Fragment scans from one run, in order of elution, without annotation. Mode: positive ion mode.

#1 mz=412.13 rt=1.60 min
mz,intensity
217.0471,100
412.1284,63
203.0526,52
249.0733,41
231.0638,21
159.0441,17
64.9119,17
218.0504,14
185.0417,14
219.0629,12

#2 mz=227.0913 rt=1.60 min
mz,intensity
181.0495,100
140.0468,43
73.0290,41
155.0702,35
149.0597,17
121.0649,16
209.0807,14
123.0442,10
182.0530,7
55.0186,5

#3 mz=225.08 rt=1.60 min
mz,intensity
165.0546,100
139.0389,77
165.0066,41
151.0389,41
95.0495,18
62.0191,17
137.0116,12
123.0441,9
123.0076,6
181.0495,6

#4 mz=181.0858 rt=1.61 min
mz,intensity
121.0649,100
181.0857,74
149.0596,59
93.0702,33
166.0623,27
84.9601,23
91.0547,19
152.9520,13
171.0651,12
139.0389,12

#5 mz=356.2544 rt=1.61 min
mz,intensity
114.0915,100
208.1332,20
227.1751,13
85.0653,11
131.1179,10
113.0600,9
96.0812,7
244.2019,5
190.1225,5
64.0664,3

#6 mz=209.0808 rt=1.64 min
mz,intensity
149.0596,100
121.0649,67
105.0701,52
93.0703,46
163.0751,41
203.9382,32
177.0545,28
131.0492,23
135.0802,20
191.0701,19

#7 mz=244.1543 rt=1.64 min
mz,intensity
114.0915,100
85.0652,74
113.0599,45
132.1019,17
115.0948,4

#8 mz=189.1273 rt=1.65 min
mz,intensity
189.1273,100
171.1167,95
156.0932,36
147.1167,27
145.1012,23
159.1167,20
119.0857,16
174.1038,14
105.0702,10
147.0803,9

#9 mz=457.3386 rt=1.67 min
mz,intensity
114.0915,100
227.1753,46
244.2018,19
228.1591,19
439.3269,15
96.0811,14
131.1182,12
357.2852,11
340.2581,11
209.1641,9

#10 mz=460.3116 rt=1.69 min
mz,intensity
89.0601,100
205.0470,63
133.0858,45
190.8279,5
169.9615,4
414.3848,4

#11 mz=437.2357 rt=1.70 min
mz,intensity
437.2356,100
64.0025,11
149.0232,1
347.8434,1
219.7778,1
269.1499,1
417.3309,1
202.1700,1

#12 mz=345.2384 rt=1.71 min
mz,intensity
114.0915,100
228.1593,54
327.2275,21
132.1019,15
245.1859,12
227.1752,8
96.0812,7
137.0595,4
229.1626,3
55.0550,3

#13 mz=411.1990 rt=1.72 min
mz,intensity
411.1991,100
203.0533,5
57.9548,3

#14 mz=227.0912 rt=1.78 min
mz,intensity
177.0545,100
121.0648,86
181.0856,49
149.0595,42
85.0652,15
140.0466,13
167.0700,12
167.0036,11
155.0700,11
149.0956,10

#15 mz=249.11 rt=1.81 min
mz,intensity
114.0916,100
249.1105,46
63.9462,35
159.0803,13
204.0779,11
188.9246,10
187.0749,9
189.0904,8
208.0173,5
55.9350,5

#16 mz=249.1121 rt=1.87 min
mz,intensity
249.1120,100
159.0804,73
187.0753,56
131.0856,37
204.0780,32
189.0911,27
161.0960,24
231.1015,21
129.0699,20
171.0801,17

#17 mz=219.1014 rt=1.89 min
mz,intensity
189.0909,100
174.0675,45
219.1014,43
201.0909,41
159.0804,31
131.0855,25
157.0647,19
141.0698,15
129.0699,14
169.0645,14

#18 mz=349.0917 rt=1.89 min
mz,intensity
167.0701,100
153.0181,93
195.0287,68
149.0232,39
275.0913,33
167.0338,30
271.0600,24
163.0388,23
247.0600,18
303.0861,14

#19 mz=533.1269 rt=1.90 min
mz,intensity
533.1266,100
174.9997,30
381.1135,23
114.0919,12
371.0725,8
185.0421,5
230.1841,4
264.9620,3
302.1263,3
300.3607,3

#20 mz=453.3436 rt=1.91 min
mz,intensity
114.0915,100
209.1647,99
322.2485,94
453.3438,61
435.3333,54
226.1912,39
228.1590,36
96.0812,34
227.1756,19
113.1076,16

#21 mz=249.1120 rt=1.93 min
mz,intensity
249.1119,100
159.0802,72
187.0753,50
131.0854,37
189.0906,35
204.0778,32
231.1012,27
161.0963,27
64.0294,24
129.0701,21

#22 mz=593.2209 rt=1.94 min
mz,intensity
234.0863,100
203.0520,75
593.2159,32
235.0924,25
383.1447,22
201.0365,9
113.0210,9
185.0420,8
381.1121,6
86.0643,5

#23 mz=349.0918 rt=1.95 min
mz,intensity
167.0701,100
153.0181,90
195.0287,68
149.0232,39
275.0912,38
167.0337,25
271.0599,22
163.0387,22
247.0596,16
303.0858,13

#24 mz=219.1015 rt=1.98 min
mz,intensity
189.0908,100
174.0675,41
219.1015,41
201.0910,40
159.0803,30
131.0856,29
157.0648,17
192.9622,17
141.0697,16
129.0698,14

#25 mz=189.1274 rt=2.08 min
mz,intensity
189.1270,100
171.1167,52
156.0934,23
147.1166,21
119.0858,21
145.1004,20
144.9473,14
161.0597,11
147.0801,7
133.1012,7

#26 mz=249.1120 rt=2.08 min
mz,intensity
249.1118,100
159.0802,76
187.0753,54
204.0778,37
131.0855,33
189.0907,29
231.1012,25
161.0959,24
129.0699,22
147.1167,16

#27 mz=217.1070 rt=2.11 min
mz,intensity
155.0701,100
111.0443,65
173.0807,38
217.1069,20
83.0496,18
101.0600,15
55.0549,10
129.0547,9
89.0601,8
127.0753,8

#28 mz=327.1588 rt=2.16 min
mz,intensity
137.0596,100
163.0753,70
114.0915,55
133.0648,38
131.0491,25
151.0753,12
135.0803,12
145.0646,9
131.1177,6
227.1751,6

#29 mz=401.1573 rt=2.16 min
mz,intensity
204.0756,100
401.1561,71
64.9895,43
114.0916,26
205.0816,6
130.9538,5
67.9414,5
154.9514,5

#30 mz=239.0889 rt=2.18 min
mz,intensity
239.0889,100
193.0852,14
89.0601,13
221.0803,13
55.9350,10
158.1544,9
203.0694,7
175.0746,7
95.0855,6
177.0900,6

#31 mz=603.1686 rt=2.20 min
mz,intensity
317.0842,100
603.1689,35
309.0721,34
351.0688,31
483.1104,19
189.0158,16
465.0980,5
229.0676,4
207.0262,4
318.0890,3

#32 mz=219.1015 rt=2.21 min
mz,intensity
189.0908,100
174.0674,52
219.1013,39
201.0908,39
131.0855,31
159.0803,31
190.0941,28
157.0647,22
141.0697,19
175.0732,17

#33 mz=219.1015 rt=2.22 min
mz,intensity
189.0909,100
174.0675,48
219.1015,44
201.0909,42
159.0804,31
131.0856,26
157.0649,19
141.0698,16
129.0699,13
186.0674,13

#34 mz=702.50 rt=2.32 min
mz,intensity
702.4968,100
65.4535,1

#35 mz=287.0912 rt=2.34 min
mz,intensity
167.0338,100
147.0439,65
287.0910,41
185.0443,5
168.0375,4
148.0472,3
119.0492,3

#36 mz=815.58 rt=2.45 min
mz,intensity
815.5801,100
64.0522,6
64.0483,3
118.8706,1
280.2178,1
62.0233,1

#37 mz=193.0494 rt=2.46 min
mz,intensity
193.0495,100
191.0338,33
63.9094,3
105.0702,2
133.0649,1
165.0546,1
133.1011,1
61.0111,1

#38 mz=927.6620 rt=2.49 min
mz,intensity
927.6617,100
64.4202,1

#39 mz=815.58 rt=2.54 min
mz,intensity
815.5808,100
331.1730,1
88.0321,1

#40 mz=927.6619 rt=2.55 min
mz,intensity
927.6608,100
64.4211,3

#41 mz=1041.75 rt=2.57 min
mz,intensity
1041.7478,100
1040.7455,84

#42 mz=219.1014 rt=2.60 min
mz,intensity
189.0908,100
174.0673,47
201.0908,42
219.1013,42
159.0802,29
131.0854,27
157.0646,19
141.0696,16
129.0698,15
169.0645,14

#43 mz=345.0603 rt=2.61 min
mz,intensity
313.0338,100
330.0365,95
345.0599,77
314.0394,16
285.0390,13
315.0129,12
331.0401,8
329.0284,6
114.0914,5
312.0263,3

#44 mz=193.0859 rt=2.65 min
mz,intensity
175.0752,100
147.0803,26
193.0857,17
176.0786,8
91.0545,3

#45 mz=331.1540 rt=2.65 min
mz,intensity
151.0753,100
137.0596,87
227.1065,56
255.1013,33
189.0909,30
253.1221,28
253.0858,26
163.0753,25
195.0801,19
157.0647,17

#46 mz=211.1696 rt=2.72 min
mz,intensity
107.0859,100
71.0498,44
135.1170,30
105.0702,28
175.1486,23
81.0705,23
95.0860,13
125.0965,13
133.1012,12
93.0703,12

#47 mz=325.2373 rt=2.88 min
mz,intensity
147.1165,100
81.0703,82
135.1165,65
119.0856,59
121.1012,56
95.0857,44
145.1010,43
107.0854,40
133.1011,34
159.1166,33

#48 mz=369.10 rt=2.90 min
mz,intensity
114.0913,100
247.0746,47
337.0697,43
219.0799,26
291.0646,18
209.1646,15
96.0811,15
184.1693,13
265.0850,11
264.0763,10

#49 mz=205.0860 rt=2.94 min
mz,intensity
145.0647,100
173.0596,61
117.0700,43
155.0602,18
190.0622,12
115.0544,11
205.0858,8
161.0596,7
146.0681,6
174.0627,4

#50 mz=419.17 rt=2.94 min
mz,intensity
167.0701,100
181.0493,66
161.0596,53
180.0777,29
114.0913,26
133.0645,22
168.0746,15
315.0863,15
153.0543,15
182.0529,14

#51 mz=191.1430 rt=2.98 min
mz,intensity
191.1428,100
109.1013,81
135.0803,71
173.1322,46
131.0854,36
107.0857,32
121.1011,31
133.1012,30
149.0959,20
109.0651,18

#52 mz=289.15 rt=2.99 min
mz,intensity
195.0914,100
289.1521,21
196.0948,20
94.0654,9
243.2107,4

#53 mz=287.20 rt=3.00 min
mz,intensity
195.0914,100
241.1946,10
94.0654,9
167.0338,6
287.2000,6
147.0441,5
95.0857,4
133.1012,4
147.1167,4
185.1325,4

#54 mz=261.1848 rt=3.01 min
mz,intensity
215.1791,100
159.1167,23
261.1838,22
95.0860,13
81.0702,12
121.1014,12
107.0855,12
109.1013,12
216.1825,12
133.1009,9

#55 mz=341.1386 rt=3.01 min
mz,intensity
137.0596,100
291.1011,71
271.0958,40
270.0878,33
263.1063,32
187.0752,29
114.0914,26
239.0700,25
189.0905,22
175.0754,20

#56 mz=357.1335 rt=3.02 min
mz,intensity
137.0595,100
289.0855,34
307.0957,33
165.0544,30
261.0913,28
247.0759,23
277.0852,21
151.0385,21
279.1013,18
275.0703,15

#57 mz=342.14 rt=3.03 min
mz,intensity
137.0595,100
291.1009,59
271.0949,41
270.0881,31
187.0751,29
292.1050,27
239.0697,23
263.1065,22
189.0906,20
175.0753,19

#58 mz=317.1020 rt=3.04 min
mz,intensity
299.0909,100
269.0805,35
300.0951,11
271.0961,9
270.0851,5
317.1010,3
285.0391,3

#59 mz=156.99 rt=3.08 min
mz,intensity
115.9642,100
125.0025,98
106.9922,74
97.0079,33
74.9380,29
133.9745,20
126.9554,13
78.9974,12
92.9484,10
53.9397,10

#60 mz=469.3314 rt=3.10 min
mz,intensity
189.1634,100
135.1167,97
121.1011,86
95.0859,84
107.0856,64
149.1322,58
133.1010,48
109.1014,47
163.1482,47
119.0856,47

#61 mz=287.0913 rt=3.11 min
mz,intensity
167.0337,100
147.0439,74
287.0910,40
195.0915,17
147.1169,8
269.2256,8
95.0860,8
241.1955,8
81.0703,7
109.1012,7

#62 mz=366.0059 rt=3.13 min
mz,intensity
342.9899,100
361.0007,24
343.9930,10
324.9776,6

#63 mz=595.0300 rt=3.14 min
mz,intensity
595.0280,100
342.9899,18
361.0006,3
343.9925,2
114.0915,1

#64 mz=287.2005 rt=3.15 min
mz,intensity
241.1951,100
171.1167,21
287.2010,20
185.1326,18
199.1482,15
95.0859,15
217.1229,14
147.1169,14
145.1010,13
159.1168,11

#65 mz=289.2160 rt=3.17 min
mz,intensity
243.2106,100
135.1167,55
95.0858,54
149.1323,48
147.1167,48
121.1014,41
107.0857,37
109.1014,35
173.1323,33
81.0702,30

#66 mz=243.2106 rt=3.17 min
mz,intensity
243.2105,100
187.1478,37
95.0858,32
173.1324,29
147.1167,27
81.0704,26
159.1168,23
149.1326,22
107.0856,22
119.0856,22

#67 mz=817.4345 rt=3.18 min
mz,intensity
185.0418,100
773.4407,34
611.3888,23
774.4448,7
60.0449,6
331.0366,5
281.9290,5
78.8850,4

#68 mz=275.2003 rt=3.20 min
mz,intensity
229.1949,100
275.2002,61
147.1166,56
133.1012,54
95.0858,46
119.0858,42
107.0857,34
121.1012,32
81.0703,29
93.0702,29

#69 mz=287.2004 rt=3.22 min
mz,intensity
241.1948,100
95.0858,68
287.2000,46
147.1167,38
185.1322,37
199.1479,34
109.1013,32
133.1009,30
81.0703,28
159.1165,27

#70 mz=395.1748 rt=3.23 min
mz,intensity
98.0966,100
311.1167,56
182.1538,17
312.1194,5
99.1000,3
395.1739,3

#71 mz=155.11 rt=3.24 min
mz,intensity
113.9638,100
72.9376,52
131.9741,29
90.9480,17
95.0858,9
71.0861,4
109.1013,4
67.0548,4
85.0287,3

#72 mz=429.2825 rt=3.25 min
mz,intensity
429.2818,100
64.0810,11
114.0914,8
64.0776,2
194.1714,1
165.0911,1
95.0492,1
69.0706,1
380.9909,1
380.7655,1

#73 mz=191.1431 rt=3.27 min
mz,intensity
191.1429,100
121.1012,75
109.1013,74
107.0857,72
173.1324,57
131.0854,48
133.1014,42
71.0498,33
147.1171,32
105.0698,28

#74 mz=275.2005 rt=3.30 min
mz,intensity
133.1011,100
275.2001,98
105.0700,83
147.1167,83
119.0856,68
81.0703,64
91.0545,49
95.0858,46
107.0855,39
93.0702,38

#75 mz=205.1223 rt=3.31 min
mz,intensity
109.0650,100
163.1116,68
177.0908,61
205.1225,59
145.1011,44
159.1163,42
121.1011,40
69.0338,29
113.9636,28
159.0797,28

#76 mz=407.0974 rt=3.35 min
mz,intensity
331.0807,100
303.0855,34
302.0782,26
233.0441,26
114.0913,13
243.0650,12
288.0620,12
332.0836,7
129.0544,6
271.0599,5

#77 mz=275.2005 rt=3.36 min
mz,intensity
275.2004,100
133.1012,95
147.1166,75
119.0857,71
105.0700,67
81.0703,54
93.0702,49
107.0858,43
91.0545,42
95.0859,37

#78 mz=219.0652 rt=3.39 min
mz,intensity
191.0701,100
176.0467,65
219.0650,64
173.0596,50
159.0439,42
131.0491,32
171.0438,27
143.0490,22
204.0413,16
192.0735,10

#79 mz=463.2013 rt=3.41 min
mz,intensity
155.9741,100
114.0914,26
160.9533,22
132.9581,16
95.0857,7
173.9846,5
178.9645,4
115.0945,4
296.1201,3
343.1349,3

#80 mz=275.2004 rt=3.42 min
mz,intensity
275.2006,100
133.1012,90
119.0856,79
147.1166,79
105.0700,62
95.0858,48
81.0703,47
91.0546,46
145.1011,38
121.1012,36

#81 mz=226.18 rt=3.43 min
mz,intensity
180.1745,100
81.0703,68
83.0859,66
95.0858,57
163.1479,55
97.1014,49
107.0858,42
121.1013,39
69.0704,34
55.0549,27

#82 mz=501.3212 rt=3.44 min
mz,intensity
437.3054,100
483.3104,57
455.3168,44
173.1329,43
119.0856,38
215.1432,35
187.1483,33
407.2938,29
175.1479,29
438.3073,25

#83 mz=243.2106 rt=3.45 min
mz,intensity
243.2104,100
119.0856,33
161.1322,32
187.1479,32
95.0858,28
147.1166,26
81.0703,23
173.1323,21
133.1011,20
135.1167,20

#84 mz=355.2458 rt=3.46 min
mz,intensity
355.2448,100
337.2218,18
319.2121,7
338.2255,2
95.0860,1
114.0917,1
81.0527,1
133.1460,1

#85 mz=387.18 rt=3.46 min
mz,intensity
351.1617,100
369.1721,88
367.1567,67
349.1460,29
333.1512,22
90.9482,18
55.9351,17
72.9377,17
128.9634,14
228.0440,12

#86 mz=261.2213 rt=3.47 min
mz,intensity
121.1012,100
135.1168,97
261.2210,91
95.0859,80
133.1011,76
81.0704,69
107.0858,67
243.2106,63
93.0702,57
119.0857,54

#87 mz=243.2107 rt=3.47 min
mz,intensity
243.2106,100
119.0856,43
95.0859,39
161.1324,37
187.1480,34
147.1168,31
81.0703,30
173.1324,26
135.1168,25
133.1012,23

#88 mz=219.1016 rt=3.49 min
mz,intensity
189.0909,100
174.0675,50
219.1012,43
201.0907,38
131.0855,33
159.0803,29
157.0648,20
129.0698,16
169.0646,15
141.0698,15

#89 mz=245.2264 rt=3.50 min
mz,intensity
163.1479,100
149.1324,90
245.2262,71
189.1636,49
175.1481,48
95.0858,45
81.0703,44
97.1014,43
135.1167,37
107.0857,37

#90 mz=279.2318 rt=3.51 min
mz,intensity
81.0703,100
95.0858,89
67.0548,65
109.1014,58
149.0232,47
93.0701,30
69.0704,29
121.1011,28
135.1169,26
107.0858,21

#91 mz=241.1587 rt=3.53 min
mz,intensity
159.0803,100
95.0858,98
81.0703,95
241.1585,92
185.0960,91
171.0802,58
147.0803,47
199.1116,46
173.0960,42
121.0648,36

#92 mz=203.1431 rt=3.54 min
mz,intensity
203.1429,100
175.1479,60
133.1011,52
119.0856,49
147.1167,43
175.0751,29
105.0701,29
95.0858,16
107.0856,13
81.0704,11

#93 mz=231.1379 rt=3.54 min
mz,intensity
231.1378,100
161.0595,95
145.1010,55
187.1478,51
213.1273,49
187.1119,41
117.0699,28
226.9545,25
185.1320,21
175.0751,19

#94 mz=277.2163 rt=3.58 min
mz,intensity
93.0702,100
277.2164,72
81.0704,69
107.0859,66
67.0548,58
79.0548,57
135.1167,55
121.1013,54
95.0859,51
109.1014,36

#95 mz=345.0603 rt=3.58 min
mz,intensity
313.0338,100
330.0366,88
345.0601,71
314.0389,14
315.0132,12
285.0389,11
331.0401,8
329.0291,7
63.9122,5
301.0340,4

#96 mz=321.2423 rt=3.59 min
mz,intensity
95.0858,100
109.1013,89
321.2424,89
107.0857,74
83.0496,73
135.1168,69
121.1012,64
147.1167,60
161.1322,60
81.0703,59

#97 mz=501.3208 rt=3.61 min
mz,intensity
437.3055,100
455.3150,74
173.1325,49
187.1477,48
483.3157,43
95.0856,43
119.0855,37
121.1013,35
107.0859,34
147.1168,33

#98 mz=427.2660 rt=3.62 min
mz,intensity
427.2670,100
81.0703,5
121.0284,5
107.0856,5
114.0917,4
105.0702,4
95.0858,4
109.1013,4
83.0861,3
69.0704,3

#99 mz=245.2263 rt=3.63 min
mz,intensity
149.1324,100
163.1479,80
245.2262,63
95.0859,59
81.0703,52
109.1014,51
175.1479,48
107.0857,48
189.1636,47
135.1168,44

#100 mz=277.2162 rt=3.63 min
mz,intensity
277.2158,100
121.1013,81
83.0496,57
135.1168,49
93.0702,48
259.2054,44
107.0857,44
95.0859,42
81.0704,42
109.1014,41

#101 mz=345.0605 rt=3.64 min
mz,intensity
313.0339,100
330.0367,94
345.0602,78
314.0384,13
285.0393,12
315.0133,12
329.0295,10
331.0398,9
301.0328,5
312.0270,3

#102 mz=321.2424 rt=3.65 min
mz,intensity
321.2414,100
95.0858,93
83.0496,85
121.1012,79
107.0857,69
109.1014,64
135.1168,63
161.1324,58
147.1169,57
81.0703,49

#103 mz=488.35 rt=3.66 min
mz,intensity
95.0858,100
121.1013,74
135.1167,65
119.0857,56
189.1638,55
109.1014,55
107.0858,55
133.1013,41
173.1321,40
147.1167,40

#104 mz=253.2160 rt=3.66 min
mz,intensity
69.0704,100
95.0858,98
83.0859,92
81.0703,89
97.1015,60
67.0548,54
109.1014,54
121.1013,53
135.1168,48
55.0549,45

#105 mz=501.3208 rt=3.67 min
mz,intensity
95.0859,100
437.3067,36
121.1013,35
119.0854,34
109.1014,33
107.0858,32
133.1015,31
483.3087,31
159.1167,30
419.2928,28

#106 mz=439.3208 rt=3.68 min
mz,intensity
173.1322,100
147.1165,79
133.1011,74
121.1013,73
159.1166,71
171.1167,68
119.0856,64
95.0858,62
107.0858,61
109.1013,60

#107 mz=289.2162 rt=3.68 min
mz,intensity
243.2105,100
95.0858,62
135.1168,52
121.1012,45
147.1166,43
187.1481,42
149.1324,40
107.0857,37
289.2162,36
161.1324,36

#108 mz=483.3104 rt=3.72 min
mz,intensity
119.0855,100
483.3130,73
173.1325,72
121.1013,61
175.1485,60
95.0858,56
419.2941,56
107.0860,50
133.1007,48
437.3033,48

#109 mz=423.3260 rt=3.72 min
mz,intensity
377.3203,100
95.0859,72
281.2259,48
107.0858,47
135.1165,47
423.3270,46
121.1010,46
81.0704,43
163.1481,39
109.1015,39

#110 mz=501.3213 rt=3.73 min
mz,intensity
95.0859,100
175.1481,81
119.0857,76
173.1326,70
437.3048,58
483.3111,42
419.2945,38
133.1013,36
455.3170,35
465.2998,33

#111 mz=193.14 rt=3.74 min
mz,intensity
119.0492,100
120.0525,16
193.1415,11
100.0759,8
72.0449,4

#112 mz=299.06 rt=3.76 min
mz,intensity
271.0597,100
272.0663,21
243.0648,8

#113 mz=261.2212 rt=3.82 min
mz,intensity
109.1013,100
243.2105,74
261.2212,58
95.0859,53
111.0805,52
133.1008,45
81.0704,43
121.1014,43
123.0805,41
135.1169,37

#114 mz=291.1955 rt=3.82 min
mz,intensity
81.0704,100
135.0802,92
119.0858,74
145.1010,63
95.0858,61
107.0853,57
149.0959,57
131.0856,53
109.0646,53
93.0700,52

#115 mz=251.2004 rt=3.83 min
mz,intensity
95.0858,100
81.0703,87
109.1013,86
67.0548,74
123.1168,25
107.0856,23
97.1015,19
93.0701,19
135.1167,19
121.1013,18

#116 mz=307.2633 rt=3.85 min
mz,intensity
81.0703,100
95.0858,92
109.1013,74
121.1012,67
107.0857,60
149.1327,56
123.1170,56
175.1481,39
163.1481,38
161.1323,38

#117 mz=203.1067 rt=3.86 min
mz,intensity
203.1065,100
175.1115,25
188.0830,19
157.1010,12
174.0674,11
147.1166,10
175.0754,9
107.0493,9
160.0881,7
119.0856,6

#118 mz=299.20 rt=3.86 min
mz,intensity
163.0752,100
203.1066,51
123.1169,49
189.0909,23
215.1065,21
229.1219,18
135.0804,16
299.1989,13
81.0703,12
109.1014,10

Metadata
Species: Euphorbiaceae
Mass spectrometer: Q-Exactive Plus
Preparation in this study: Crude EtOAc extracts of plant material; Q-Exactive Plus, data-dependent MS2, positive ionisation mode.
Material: plant crude extract
Setting: New Caledonia
Extract: ethyl acetate
Method: Q-Exactive Plus, ddMS2, positive mode
Study: New Caledonian Euphorbiaceae part1
